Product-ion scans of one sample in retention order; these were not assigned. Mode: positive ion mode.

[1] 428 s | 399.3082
m/e = 121.1028; 128.9624; 151.1472; 225.0601; 244.2515; 273.1867; 285.1712; 312.1935; 330.2232; 341.1664; 366.7826; 387.1180; 397.2787; 399.3094
Intensity = 98; 85; 103; 60; 96; 94; 92; 110; 92; 60; 69; 80; 76; 999

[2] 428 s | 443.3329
m/e = 184.1822; 242.9344; 311.2939; 347.3101; 348.3206; 375.3628; 377.2701; 377.4325; 441.2228; 441.3290; 443.3337
Intensity = 193; 226; 210; 290; 210; 86; 145; 54; 226; 183; 999

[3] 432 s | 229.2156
m/e = 78.9833; 89.9814; 93.0717; 95.0813; 97.0947; 107.0845; 109.1041; 117.0981; 121.0984; 123.1196; 133.0239; 135.1141; 136.1223; 153.1269; 158.1288; 163.1562; 173.1536; 181.9820; 182.8934; 186.9531; 187.1736; 191.1682; 196.9789; 209.1879; 209.2138; 220.0423; 226.9841; 227.0861; 229.2157
Intensity = 82; 91; 62; 86; 104; 77; 67; 109; 80; 55; 75; 82; 20; 111; 58; 95; 95; 53; 78; 78; 60; 53; 71; 67; 60; 66; 67; 64; 999

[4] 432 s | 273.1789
m/e = 170.1055; 180.0513; 189.8736; 195.2035; 212.2156; 227.1491; 229.7542; 230.2181; 230.2583; 231.2187; 231.2439; 248.2211; 271.2625; 271.3280; 273.1811
Intensity = 148; 133; 80; 55; 139; 55; 31; 250; 111; 231; 163; 265; 89; 28; 999

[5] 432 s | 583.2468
m/e = 87.8699; 115.8453; 117.0911; 142.9356; 211.2049; 249.1847; 264.9501; 269.7370; 270.2748; 273.2230; 310.9148; 312.1760; 319.6613; 347.2665; 356.2926; 373.3297; 378.8917; 398.2517; 407.2667; 435.3114; 442.2361; 456.3176; 501.3734; 513.3519; 514.5251; 515.2602; 516.2667; 517.2652; 518.2832; 519.2219; 530.3604; 580.4808; 581.2770; 581.3346; 581.3945; 583.2446
Intensity = 109; 148; 188; 171; 125; 142; 135; 82; 267; 96; 86; 99; 112; 82; 109; 188; 99; 109; 109; 129; 99; 155; 82; 96; 99; 999; 785; 115; 92; 122; 129; 99; 122; 158; 129; 105

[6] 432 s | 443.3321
m/e = 179.7870; 189.0818; 202.0192; 247.1967; 288.7924; 292.8245; 311.3396; 317.2391; 327.6748; 328.0604; 338.7481; 357.0557; 361.1592; 362.1736; 365.2367; 375.0159; 379.1767; 387.2081; 397.1999; 417.1952; 419.1977; 426.3922; 432.2853; 440.5259; 441.2731; 443.3326
Intensity = 42; 53; 42; 64; 49; 64; 40; 44; 55; 61; 47; 44; 53; 50; 30; 58; 65; 55; 19; 33; 28; 51; 68; 49; 51; 999

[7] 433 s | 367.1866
m/e = 95.0928; 137.1318; 147.1172; 156.9345; 175.1469; 178.9711; 187.1352; 189.1609; 190.1943; 228.9521; 255.0941; 261.9582; 287.2719; 299.1897; 303.1618; 311.2434; 313.2878; 313.8411; 325.1536; 325.2182; 335.2656; 349.2903; 352.1454; 365.1274; 365.2576; 365.4226; 367.1878
Intensity = 98; 80; 73; 54; 54; 51; 54; 66; 56; 78; 52; 54; 58; 41; 85; 91; 64; 73; 51; 61; 37; 90; 76; 76; 173; 30; 999

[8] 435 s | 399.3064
m/e = 172.0527; 193.7740; 223.2067; 311.2482; 326.1345; 329.2438; 336.6815; 341.1994; 357.2135; 373.2296; 381.3790; 383.3171; 394.8589; 397.1996; 397.2669; 399.3096
Intensity = 58; 20; 85; 58; 40; 58; 53; 74; 49; 47; 89; 49; 25; 187; 84; 999

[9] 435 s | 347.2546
m/e = 99.9553; 127.0057; 130.9613; 183.1464; 221.2189; 236.1454; 251.2372; 293.2810; 333.2864; 341.2545; 345.2628; 347.2547
Intensity = 121; 187; 108; 196; 175; 33; 146; 221; 171; 154; 133; 999

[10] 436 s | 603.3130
m/e = 142.9370; 195.0606; 213.0689; 239.0846; 250.1502; 264.1344; 265.1078; 285.1680; 324.2253; 332.9488; 359.1914; 367.0382; 388.2468; 435.2991; 443.1701; 458.9362; 471.2332; 483.3666; 484.3670; 499.3593; 499.5525; 514.4801; 515.2750; 523.3477; 524.3868; 532.3563; 533.2062; 570.3548; 570.8682; 582.6696; 583.6453; 589.9612; 595.1354; 601.3625; 601.6058; 603.3126
Intensity = 212; 106; 89; 89; 93; 80; 128; 82; 67; 76; 78; 78; 87; 78; 76; 82; 80; 240; 164; 69; 93; 93; 95; 74; 71; 78; 69; 106; 84; 71; 110; 76; 93; 87; 63; 999

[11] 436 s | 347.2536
m/e = 230.7963; 235.1312; 236.1302; 257.9955; 269.0772; 278.2531; 290.2046; 301.2007; 329.2440; 345.2334; 347.2535
Intensity = 338; 315; 268; 385; 260; 315; 268; 307; 197; 299; 999

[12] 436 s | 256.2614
m/e = 109.8434; 110.8554; 111.0755; 210.0553; 237.2203; 237.2601; 256.2631
Intensity = 296; 41; 248; 227; 220; 83; 999

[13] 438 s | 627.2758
m/e = 142.9398; 145.1014; 151.0322; 220.9407; 243.0585; 299.1866; 301.1452; 329.1752; 337.1016; 353.2597; 356.9240; 391.2760; 413.3259; 424.8933; 457.3214; 479.3301; 480.6637; 493.2112; 524.3500; 541.5197; 543.1049; 545.3975; 545.5287; 546.4011; 547.4084; 559.2839; 559.3990; 560.3051; 561.2991; 584.3328; 590.8555; 606.6833; 624.4350; 625.2857; 625.3624; 625.4351
Intensity = 261; 244; 155; 216; 172; 205; 161; 239; 222; 261; 178; 172; 183; 178; 183; 200; 211; 166; 272; 278; 244; 866; 239; 999; 583; 921; 228; 266; 189; 200; 233; 283; 178; 205; 228; 166

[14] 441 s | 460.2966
m/e = 194.2343; 227.0951; 231.1743; 267.0177; 273.2098; 323.2507; 347.2591; 348.1684; 368.1867; 372.9144; 449.7894; 457.3470; 458.3653; 460.3014
Intensity = 28; 54; 70; 40; 9; 66; 43; 43; 68; 66; 76; 24; 44; 999

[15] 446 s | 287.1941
m/e = 97.0988; 103.0716; 186.0645; 203.1895; 210.1911; 220.9291; 221.0712; 226.2144; 244.2371; 261.3118; 285.1346; 287.1973
Intensity = 139; 165; 23; 173; 128; 169; 188; 154; 293; 161; 150; 999

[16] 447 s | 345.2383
m/e = 225.0932; 271.2136; 273.9343; 273.9706; 276.9799; 277.1422; 278.2268; 287.1947; 299.1973; 303.2111; 304.2552; 308.9634; 318.3038; 323.0655; 343.2322; 343.4203; 345.2379
Intensity = 77; 77; 38; 65; 89; 89; 56; 108; 59; 59; 30; 75; 59; 87; 52; 28; 999

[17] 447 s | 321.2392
m/e = 179.1500; 220.1902; 222.1793; 263.1231; 265.2128; 271.2004; 279.2103; 281.1993; 282.9241; 302.9408; 304.0851; 319.1530; 319.1886; 319.2371; 319.2668; 321.2396
Intensity = 108; 110; 26; 81; 74; 101; 96; 84; 55; 29; 34; 69; 81; 208; 67; 999

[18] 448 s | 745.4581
m/e = 201.0499; 222.0187; 246.8806; 299.1864; 333.2390; 365.1413; 437.2399; 443.2031; 472.9032; 512.1977; 537.3591; 576.3780; 601.1902; 611.3539; 643.4365; 644.8104; 648.1909; 649.4583; 658.3547; 661.1715; 665.0718; 669.5448; 677.5770; 678.1833; 678.4900; 678.5513; 679.4797; 680.2737; 731.4515; 733.9620; 742.1428; 742.4520; 742.5767; 743.0594; 743.4470; 745.4622
Intensity = 213; 175; 153; 186; 142; 191; 147; 175; 164; 197; 262; 202; 164; 142; 251; 153; 197; 180; 213; 164; 142; 147; 191; 164; 257; 218; 257; 136; 240; 289; 164; 349; 142; 257; 999; 218

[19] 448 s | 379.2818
m/e = 79.0381; 203.9586; 251.8937; 289.2523; 293.2570; 299.1761; 305.1892; 311.1989; 317.1644; 318.1683; 318.2570; 337.2549; 374.7766; 376.3156; 377.1887; 377.3214; 379.2801
Intensity = 96; 207; 234; 218; 234; 197; 144; 266; 175; 133; 101; 191; 101; 133; 202; 244; 999

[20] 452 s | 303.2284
m/e = 113.0983; 208.0982; 212.2357; 237.2231; 238.2235; 247.0683; 265.2123; 266.2635; 287.2283; 288.1736; 301.1762; 301.2095; 301.2798
Intensity = 999; 698; 791; 660; 622; 207; 641; 999; 170; 509; 471; 829; 791

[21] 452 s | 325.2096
m/e = 135.0608; 191.1866; 198.1565; 245.2260; 249.1908; 259.1153; 260.1993; 264.2344; 277.2213; 279.2365; 285.2752; 287.1980; 295.8770; 304.9007; 305.2449; 320.1666; 322.2534; 322.6966; 323.0971; 323.1741; 323.2562; 325.2092
Intensity = 100; 98; 87; 71; 114; 73; 48; 67; 62; 69; 58; 183; 94; 73; 81; 17; 83; 54; 83; 73; 185; 999

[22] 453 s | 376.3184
m/e = 158.9684; 176.2024; 185.0152; 252.7951; 293.2641; 296.3020; 337.1639; 337.9940; 359.1423; 365.9561; 374.2610; 376.3178
Intensity = 64; 83; 59; 96; 34; 87; 50; 71; 64; 89; 66; 999

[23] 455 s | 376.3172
m/e = 122.9762; 310.0943; 311.1817; 315.2183; 337.1640; 343.1878; 353.1104; 353.1590; 370.2176; 376.3157
Intensity = 87; 93; 129; 138; 117; 90; 87; 150; 120; 999

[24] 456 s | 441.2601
m/e = 218.8482; 221.2278; 226.9841; 299.3003; 313.2107; 342.2996; 350.0947; 352.0750; 352.3065; 361.3224; 363.9028; 371.1638; 371.2147; 372.2229; 373.2142; 438.4230; 439.3319; 441.2587
Intensity = 22; 183; 75; 133; 183; 115; 83; 169; 90; 97; 97; 115; 140; 111; 194; 93; 147; 999

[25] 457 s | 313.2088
m/e = 112.9587; 149.1401; 172.1964; 268.2322; 271.1673; 286.1299; 311.1535; 313.2115
Intensity = 152; 148; 148; 113; 122; 187; 187; 999

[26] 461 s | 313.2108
m/e = 123.0555; 129.1319; 142.9398; 149.1644; 200.1733; 210.0898; 227.0710; 251.2057; 252.2288; 267.1380; 267.2259; 271.2427; 273.1703; 278.8575; 285.2317; 304.7827; 311.1451; 311.2096; 313.2119
Intensity = 77; 127; 106; 109; 93; 87; 117; 98; 119; 50; 98; 77; 127; 98; 64; 106; 109; 130; 999

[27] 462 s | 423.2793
m/e = 150.0042; 311.1252; 311.1814; 313.2151; 313.6791; 314.2081; 318.1506; 318.2961; 334.1808; 357.1984; 359.2099; 381.2700; 421.3489; 423.2804
Intensity = 271; 226; 85; 236; 100; 377; 125; 191; 236; 206; 166; 171; 151; 999

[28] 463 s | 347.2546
m/e = 164.9662; 188.0214; 207.0975; 233.2366; 235.1320; 262.1712; 291.2225; 301.2109; 305.2520; 321.6679; 345.1778; 345.2384; 347.2553
Intensity = 36; 61; 95; 75; 99; 71; 57; 73; 63; 61; 79; 208; 999

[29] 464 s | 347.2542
m/e = 119.9121; 121.0240; 152.0639; 193.9349; 235.1160; 249.9961; 295.7474; 298.1035; 301.2215; 305.2453; 316.8070; 332.2883; 343.1068; 344.6680; 344.7530; 345.2335; 347.2554
Intensity = 85; 116; 130; 68; 104; 59; 110; 65; 127; 48; 130; 45; 65; 85; 54; 302; 999

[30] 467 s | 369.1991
m/e = 98.9055; 131.0890; 187.1519; 256.2243; 283.2688; 285.8170; 298.2684; 301.2118; 301.7156; 302.2122; 303.2144; 303.8142; 303.9704; 304.9463; 311.2976; 319.1386; 349.2612; 351.3025; 367.1821; 367.2327; 367.3319; 369.1961
Intensity = 205; 192; 164; 146; 141; 128; 205; 999; 68; 370; 164; 91; 128; 110; 132; 155; 192; 155; 169; 150; 137; 155

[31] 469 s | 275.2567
m/e = 100.9427; 167.1411; 227.2090; 234.1219; 234.9327; 253.8180; 257.2461; 258.2454; 273.1069; 273.1406
Intensity = 45; 216; 158; 140; 225; 162; 999; 211; 158; 283

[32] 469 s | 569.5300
m/e = 99.0286; 99.0658; 101.0387; 109.0625; 110.8804; 111.0607; 117.0760; 131.0889; 151.1472; 171.0855; 226.9510; 239.2291; 248.2398; 267.2486; 283.1714; 295.3056; 299.2348; 311.1147; 311.2622; 312.2638; 317.1858; 326.2711; 369.1916; 435.1451; 437.1820; 493.4055; 498.6539; 499.1473; 500.2863; 529.2698; 551.5217; 552.5262; 553.4974; 567.3773; 567.8569; 569.5261
Intensity = 102; 75; 112; 96; 63; 92; 73; 71; 88; 130; 147; 84; 104; 96; 102; 73; 90; 73; 67; 157; 73; 71; 71; 73; 153; 73; 88; 82; 75; 86; 94; 130; 73; 69; 67; 999

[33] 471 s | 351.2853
m/e = 126.0989; 174.8706; 178.9313; 180.1073; 211.1903; 215.0693; 229.2656; 300.8275; 302.8399; 305.2519; 309.2569; 310.2377; 313.2934; 317.6893; 320.3483; 331.2293; 331.3034; 341.8062; 348.1793; 349.1707; 349.2712; 351.2857
Intensity = 200; 119; 139; 78; 149; 135; 190; 91; 152; 119; 105; 112; 102; 112; 135; 115; 159; 85; 68; 203; 95; 999

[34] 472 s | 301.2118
m/e = 117.0697; 153.0571; 153.0940; 153.1901; 155.0928; 156.1455; 158.9635; 167.1104; 171.9720; 184.8907; 185.2075; 200.0159; 208.1358; 239.2448; 240.2556; 245.0798; 253.1909; 256.1925; 257.2513; 258.2562; 259.2544; 285.2151; 299.1972; 301.2117
Intensity = 133; 118; 136; 90; 108; 164; 77; 118; 49; 130; 133; 139; 53; 114; 164; 145; 124; 87; 108; 139; 207; 96; 136; 999

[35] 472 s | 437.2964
m/e = 160.1249; 301.2079; 320.8619; 326.2263; 342.2778; 368.2977; 369.1853; 370.0951; 371.2178; 373.2645; 386.3629; 404.1681; 423.3648; 429.7980; 432.3766; 435.4140; 437.2953
Intensity = 45; 67; 53; 49; 57; 58; 53; 64; 50; 64; 64; 39; 49; 26; 35; 49; 999

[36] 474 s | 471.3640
m/e = 171.9692; 219.1456; 222.0752; 252.9025; 264.9273; 323.2224; 327.2281; 330.2811; 332.9196; 337.7962; 348.9337; 371.7007; 388.7369; 394.9420; 396.1334; 397.9180; 406.3475; 407.3308; 423.2825; 427.2390; 432.5252; 434.7965; 437.2943; 447.5296; 448.9117; 453.3292; 457.3341; 459.7506; 466.7889; 467.7483; 469.2820; 469.3122; 471.3652
Intensity = 33; 34; 39; 39; 27; 25; 26; 28; 27; 23; 27; 41; 27; 26; 30; 27; 43; 26; 46; 26; 22; 36; 24; 22; 31; 32; 28; 24; 24; 27; 24; 24; 999

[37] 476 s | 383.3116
m/e = 110.0479; 113.9933; 114.0932; 154.8820; 193.7879; 239.1122; 261.2986; 266.2864; 294.8954; 299.1522; 300.1858; 322.3214; 325.0177; 327.2244; 327.2749; 335.8347; 338.3394; 339.3440; 340.1965; 341.1810; 342.1891; 343.1765; 345.2110; 346.7993; 359.2289; 374.3878; 381.2218; 381.2972; 383.3128
Intensity = 41; 39; 31; 31; 42; 33; 22; 48; 30; 22; 30; 30; 25; 35; 34; 22; 134; 42; 51; 25; 41; 26; 33; 37; 40; 24; 32; 87; 999

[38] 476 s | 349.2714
m/e = 128.1680; 174.1003; 188.0650; 281.1188; 287.1441; 303.1656; 306.2473; 329.1788; 347.1713; 347.2540; 349.2736
Intensity = 113; 139; 117; 99; 84; 150; 161; 124; 194; 165; 999

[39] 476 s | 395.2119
m/e = 96.9594; 127.9788; 143.0730; 214.2470; 325.1469; 326.8718; 327.2262; 327.3289; 328.2300; 328.3596; 328.6879; 334.2646; 353.2710; 354.1843; 355.2114; 383.2742; 392.2924; 392.3240; 393.1602; 393.2048; 393.2312; 393.3078; 395.2122
Intensity = 156; 103; 111; 106; 70; 86; 999; 36; 122; 97; 28; 95; 109; 97; 70; 89; 106; 103; 111; 117; 156; 120; 75

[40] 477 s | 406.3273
m/e = 184.1903; 190.0793; 221.1774; 222.1820; 275.2267; 308.1869; 319.3553; 321.2111; 321.9642; 338.1036; 355.0351; 357.2324; 358.3216; 360.3210; 361.2877; 361.3310; 362.3401; 363.2462; 363.3069; 363.8002; 364.2559; 400.7698; 401.0049; 402.3771; 404.2877; 406.3275
Intensity = 122; 180; 108; 155; 108; 47; 57; 155; 75; 93; 155; 115; 176; 126; 104; 162; 122; 126; 129; 97; 158; 122; 140; 115; 83; 999

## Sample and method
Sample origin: Homo sapiens
MS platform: maXis
Preparation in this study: Skin swabs extracted in 50% ethanol, analysed by LC-MS/MS on a Bruker maXis qTOF.
Study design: Skin swab samples were collected from 17 facial spots of one volunteer every day for 10 days to map the skin surface chemistry over time. Beauty products used by the subject were also analysed to relate skin molecules to product exposure.
Material: facial skin swab
Time: day 7
Study: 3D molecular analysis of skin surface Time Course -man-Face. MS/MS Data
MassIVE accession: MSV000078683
